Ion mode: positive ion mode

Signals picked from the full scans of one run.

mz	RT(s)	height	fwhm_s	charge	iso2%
614.566	1054	1.5e1	4	-	-
182.190	1054	4.4e1	14	-	-
535.481	1054	1.6e1	5	-	-
111.016	1054	1.1e1	6	-	-
513.517	1054	5.1e0	5	-	-
273.166	1055	4.1e1	6	-	-
550.533	1055	3.3e1	6	-	-
582.594	1055	3.1e1	14	-	-
573.508	1055	1.4e1	8	-	-
572.508	1055	1.6e1	4	-	-
663.653	1055	1.5e1	3	-	-
145.987	1056	3.1e1	5	-	-
799.152	1056	3.1e1	4	-	-
778.237	1056	2.2e1	3	-	-
522.493	1056	2.1e1	4	-	-
539.529	1056	1.6e1	8	-	-
670.619	1056	1.5e1	6	-	-
608.614	1056	3.6e1	4	-	-
622.618	1056	3.0e1	5	-	-
413.268	1056	2.3e1	3	-	-
556.583	1056	1.0e1	4	-	-
636.628	1057	2.7e1	4	-	-
652.664	1057	2.1e1	5	-	-
136.022	1057	9.1e0	3	-	-
594.587	1057	3.5e1	3	-	-
662.637	1057	3.0e1	6	-	-
129.991	1057	2.8e1	6	-	-
688.681	1058	2.3e1	5	-	-
530.838	1058	2.2e1	7	-	-
530.457	1058	1.0e1	5	-	-
634.857	1058	2.8e1	5	-	-
678.683	1058	2.3e1	4	-	-
638.647	1058	2.3e1	5	-	-
660.627	1059	1.9e1	3	-	-
661.637	1059	1.7e1	5	-	-
589.537	1059	1.6e1	5	-	-
938.771	1059	1.5e1	8	-	-
675.664	1059	1.3e1	6	-	-
498.898	1059	4.3e1	4	-	-
632.613	1059	3.5e1	3	-	-
